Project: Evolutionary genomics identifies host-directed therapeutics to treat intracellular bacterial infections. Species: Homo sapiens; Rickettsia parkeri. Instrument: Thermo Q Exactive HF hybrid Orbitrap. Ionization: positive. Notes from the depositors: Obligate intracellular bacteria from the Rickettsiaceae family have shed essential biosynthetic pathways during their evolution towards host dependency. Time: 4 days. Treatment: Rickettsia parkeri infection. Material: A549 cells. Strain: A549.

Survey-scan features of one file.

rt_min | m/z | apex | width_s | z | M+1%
4.79 | 436.253 | 7.9e5 | 5 | - | -
4.80 | 1500.100 | 9.7e6 | 4 | 1 | 95
4.80 | 570.547 | 5.2e6 | 3 | 1 | 40
4.80 | 857.587 | 3.0e6 | 3 | - | -
4.80 | 774.528 | 2.8e6 | 11 | - | -
4.80 | 1526.114 | 2.4e6 | 3 | 1 | 78
4.80 | 882.600 | 2.2e6 | 4 | - | -
4.80 | 734.569 | 2.0e6 | 4 | 1 | 55
4.80 | 1408.072 | 1.7e6 | 2 | 1 | 70
4.80 | 741.524 | 1.6e6 | 2 | - | -
4.80 | 1493.077 | 1.3e6 | 5 | - | -
4.80 | 843.658 | 1.3e6 | 10 | - | -
4.80 | 804.551 | 1.2e6 | 3 | - | -
4.80 | 776.588 | 9.7e5 | 6 | - | -
4.80 | 719.617 | 9.2e5 | 2 | - | -
4.80 | 696.496 | 9.1e5 | 2 | - | -
4.80 | 759.590 | 6.9e6 | 3 | 1 | 62
4.80 | 812.543 | 4.7e6 | 6 | - | -
4.80 | 816.589 | 4.0e6 | 4 | - | -
4.80 | 746.513 | 2.7e6 | 6 | 1 | 38
4.80 | 676.528 | 2.1e6 | 3 | - | -
4.80 | 1470.071 | 2.1e6 | 4 | - | -
4.80 | 755.359 | 1.8e6 | 3 | - | -
4.81 | 794.571 | 1.0e7 | 6 | 1 | 59
4.81 | 1538.113 | 8.0e6 | 5 | 1 | 72
4.81 | 1446.089 | 3.6e6 | 6 | - | -
4.81 | 1472.102 | 3.5e6 | 3 | 1 | 100
4.81 | 365.305 | 1.3e6 | 3 | - | -
4.81 | 1551.121 | 1.2e6 | 3 | - | -
4.81 | 830.590 | 8.7e5 | 3 | - | -
4.82 | 856.585 | 4.7e6 | 3 | - | -
4.82 | 749.516 | 2.5e6 | 3 | - | -
4.82 | 1478.106 | 1.5e6 | 3 | 1 | 141
4.82 | 520.509 | 1.2e6 | 6 | - | -
4.82 | 813.547 | 2.8e6 | 10 | - | -
4.82 | 736.585 | 2.2e6 | 3 | - | -
4.82 | 1441.074 | 1.4e6 | 2 | - | -
4.83 | 861.549 | 9.5e6 | 6 | 1 | 62
4.83 | 1564.118 | 8.3e6 | 5 | 1 | 95
4.83 | 725.555 | 6.6e6 | 5 | 1 | 38
4.83 | 702.500 | 5.2e6 | 6 | - | -
4.83 | 1420.128 | 3.2e6 | 4 | - | -
4.84 | 1393.112 | 7.7e6 | 4 | 1 | 80
4.84 | 928.591 | 6.8e6 | 5 | 1 | 52
4.84 | 818.589 | 5.6e6 | 10 | - | -
4.84 | 1462.131 | 5.0e6 | 3 | - | -
4.84 | 704.916 | 3.9e6 | 3 | - | -
4.84 | 708.815 | 2.3e6 | 5 | - | -
4.85 | 301.796 | 7.3e6 | 6 | - | -
4.85 | 704.899 | 2.1e6 | 4 | - | -
4.85 | 1407.040 | 1.8e6 | 2 | - | -
4.85 | 703.278 | 3.3e6 | 3 | - | -
4.85 | 1497.123 | 1.6e6 | 3 | - | -
4.85 | 351.529 | 1.5e6 | 3 | - | -
4.86 | 703.240 | 8.6e6 | 5 | 1 | 44
4.86 | 703.928 | 6.4e6 | 5 | - | -
4.86 | 819.593 | 2.2e6 | 9 | - | -
4.86 | 881.584 | 2.1e6 | 5 | - | -
4.86 | 685.561 | 2.1e6 | 3 | - | -
4.87 | 703.893 | 4.3e6 | 5 | - | -
4.87 | 1467.093 | 3.6e6 | 5 | - | -
4.87 | 720.517 | 2.3e6 | 4 | - | -
4.87 | 351.541 | 1.5e6 | 4 | - | -
4.88 | 1590.134 | 4.9e6 | 3 | 1 | 86
4.88 | 1419.125 | 4.5e6 | 6 | - | -
4.88 | 757.516 | 2.2e6 | 3 | - | -
4.90 | 930.604 | 3.9e6 | 6 | - | -
4.90 | 889.570 | 2.6e6 | 3 | - | -
4.90 | 676.528 | 2.5e6 | 4 | - | -
4.90 | 1562.116 | 4.4e6 | 3 | 1 | 85
4.90 | 696.497 | 3.2e6 | 3 | - | -
4.91 | 793.640 | 2.1e6 | 3 | - | -
4.91 | 716.520 | 2.0e6 | 2 | - | -
4.91 | 354.285 | 1.1e6 | 4 | - | -
4.92 | 1593.095 | 4.3e6 | 2 | 1 | 77
4.92 | 664.492 | 3.0e6 | 7 | - | -
4.92 | 807.660 | 2.1e6 | 3 | - | -
4.92 | 520.509 | 1.7e6 | 3 | - | -
4.92 | 1543.078 | 4.8e6 | 3 | 1 | 78
4.92 | 578.522 | 3.3e6 | 2 | - | -
4.92 | 1436.067 | 3.0e6 | 3 | 1 | 78
4.92 | 862.624 | 2.9e6 | 3 | - | -
4.93 | 1470.077 | 4.1e6 | 4 | - | -
4.93 | 1420.062 | 2.9e6 | 3 | - | -
4.93 | 690.509 | 1.6e6 | 3 | - | -
4.94 | 728.521 | 8.7e6 | 3 | 1 | 45
4.94 | 353.011 | 2.6e6 | 3 | - | -
4.94 | 353.262 | 2.0e6 | 3 | - | -
4.94 | 353.023 | 1.8e6 | 3 | - | -
4.95 | 764.591 | 8.9e6 | 3 | - | -
4.95 | 1477.104 | 8.0e6 | 6 | 1 | 45
4.95 | 1396.072 | 6.2e6 | 2 | 1 | 75
4.95 | 1472.098 | 4.0e6 | 6 | - | -
4.95 | 1496.101 | 3.2e6 | 2 | - | -
4.95 | 1526.116 | 2.0e6 | 4 | - | -
4.95 | 1447.083 | 1.7e6 | 2 | - | -
4.95 | 707.599 | 8.4e6 | 3 | - | -
4.95 | 706.206 | 6.6e6 | 4 | 1 | 64
4.95 | 705.454 | 4.7e6 | 2 | - | -
4.95 | 706.237 | 3.1e6 | 2 | - | -
4.95 | 701.321 | 2.3e6 | 3 | - | -
4.96 | 728.558 | 3.4e6 | 3 | - | -
4.96 | 776.583 | 2.8e6 | 3 | - | -
4.97 | 722.510 | 9.0e6 | 3 | 1 | 39
4.97 | 369.351 | 6.1e6 | 2 | - | -
4.97 | 1566.138 | 4.7e6 | 4 | - | -
4.97 | 820.584 | 2.8e6 | 3 | - | -
4.98 | 752.558 | 2.8e6 | 3 | - | -
4.99 | 1564.131 | 8.5e6 | 5 | 1 | 97
4.99 | 1503.121 | 4.7e6 | 5 | - | -
4.99 | 882.599 | 3.2e6 | 8 | - | -
4.99 | 1498.123 | 9.7e6 | 3 | 1 | 100
4.99 | 1476.102 | 8.9e6 | 6 | - | -
4.99 | 733.679 | 8.7e6 | 7 | 1 | 39
4.99 | 629.539 | 2.5e6 | 5 | - | -
5.00 | 790.607 | 7.5e6 | 3 | 1 | 43
5.00 | 1448.104 | 7.5e6 | 7 | 1 | 129
5.00 | 366.018 | 5.4e6 | 3 | 2 | 37
5.00 | 366.269 | 4.8e6 | 3 | - | -
5.00 | 1474.116 | 4.2e6 | 8 | 1 | 100
5.00 | 366.032 | 3.8e6 | 4 | 2 | 61
5.00 | 366.282 | 3.4e6 | 4 | - | -
5.00 | 728.004 | 2.4e6 | 3 | - | -
5.01 | 754.535 | 5.1e6 | 7 | 1 | 53
5.01 | 1502.117 | 4.1e6 | 5 | - | -
5.01 | 1524.136 | 2.8e6 | 5 | - | -
5.01 | 739.134 | 2.2e6 | 4 | - | -
5.02 | 733.920 | 4.7e6 | 6 | - | -
5.02 | 727.050 | 3.9e6 | 6 | - | -
5.02 | 738.122 | 3.5e6 | 8 | - | -
5.02 | 738.160 | 3.3e6 | 6 | - | -
5.02 | 727.011 | 3.0e6 | 3 | - | -
5.02 | 732.212 | 6.6e6 | 6 | 1 | 51
5.02 | 732.859 | 3.8e6 | 3 | - | -
5.02 | 889.571 | 3.6e6 | 7 | - | -
5.02 | 833.676 | 2.9e6 | 9 | - | -
5.02 | 730.448 | 1.9e6 | 3 | - | -
5.03 | 930.608 | 4.6e6 | 5 | - | -
5.04 | 863.563 | 4.3e6 | 10 | - | -
5.04 | 603.534 | 5.6e6 | 10 | - | -
5.04 | 918.605 | 2.9e6 | 3 | - | -
5.05 | 1525.141 | 3.1e6 | 3 | - | -
5.05 | 931.612 | 2.2e6 | 3 | - | -
5.06 | 794.596 | 3.9e6 | 4 | - | -
5.06 | 510.488 | 2.2e6 | 3 | - | -
5.06 | 703.544 | 2.0e6 | 2 | - | -
5.07 | 1545.091 | 4.6e6 | 5 | - | -
5.07 | 858.599 | 3.4e6 | 3 | - | -
5.07 | 1570.104 | 3.6e6 | 8 | - | -
5.07 | 1508.095 | 3.3e6 | 8 | - | -
5.07 | 741.561 | 2.9e6 | 2 | - | -
5.08 | 759.654 | 5.8e6 | 3 | - | -
5.08 | 715.511 | 2.9e6 | 5 | - | -
5.08 | 372.774 | 2.1e6 | 7 | - | -
5.09 | 1437.134 | 6.0e6 | 5 | 1 | 115
5.09 | 759.947 | 3.0e6 | 6 | - | -
5.09 | 1481.077 | 8.6e6 | 6 | 1 | 75
5.09 | 1454.054 | 8.5e6 | 4 | 1 | 104
5.09 | 1480.073 | 5.9e6 | 6 | - | -
5.09 | 1463.152 | 5.7e6 | 4 | - | -
5.09 | 1544.091 | 4.9e6 | 4 | - | -
5.10 | 372.523 | 1.8e6 | 7 | - | -
5.11 | 731.415 | 5.8e6 | 3 | - | -
5.11 | 733.657 | 4.0e6 | 3 | - | -
5.11 | 733.912 | 3.9e6 | 6 | - | -
5.12 | 732.431 | 6.1e6 | 3 | - | -
5.12 | 733.208 | 2.8e6 | 2 | - | -
5.12 | 366.270 | 2.3e6 | 3 | - | -
5.12 | 366.019 | 2.2e6 | 3 | - | -
5.13 | 1452.100 | 3.4e6 | 4 | 1 | 101
5.13 | 722.553 | 2.2e6 | 3 | - | -
5.14 | 1472.078 | 3.0e6 | 5 | 1 | 129
5.14 | 682.562 | 3.9e6 | 4 | - | -
5.14 | 1571.108 | 3.0e6 | 7 | - | -
5.14 | 664.491 | 3.0e6 | 5 | - | -
5.14 | 372.785 | 2.1e6 | 6 | - | -
5.15 | 826.560 | 3.8e6 | 6 | 1 | 78
5.15 | 875.564 | 2.9e6 | 2 | - | -
5.16 | 1549.116 | 6.1e6 | 4 | - | -
5.16 | 780.590 | 3.9e6 | 4 | - | -
5.16 | 615.534 | 3.4e6 | 3 | - | -
5.16 | 1422.058 | 1.6e6 | 2 | - | -
5.17 | 757.366 | 7.0e6 | 5 | 1 | 61
5.17 | 536.503 | 4.0e6 | 4 | - | -
5.17 | 518.493 | 2.2e6 | 2 | - | -
5.17 | 759.751 | 6.8e6 | 3 | - | -
5.17 | 764.439 | 3.8e6 | 5 | - | -
5.17 | 780.551 | 3.7e6 | 7 | 1 | 80
5.17 | 752.766 | 3.6e6 | 4 | - | -
5.17 | 845.674 | 3.6e6 | 2 | - | -
5.17 | 759.933 | 2.7e6 | 2 | - | -
5.17 | 520.508 | 2.6e6 | 3 | - | -
5.17 | 379.026 | 2.1e6 | 3 | - | -
5.17 | 753.755 | 1.8e6 | 4 | - | -
5.18 | 1546.099 | 1.0e7 | 4 | 1 | 98
5.18 | 1507.094 | 4.5e6 | 9 | - | -
5.18 | 1462.119 | 3.0e6 | 4 | 1 | 91
5.18 | 379.277 | 2.1e6 | 3 | - | -
5.18 | 379.038 | 2.0e6 | 3 | - | -
5.18 | 379.289 | 1.8e6 | 3 | - | -
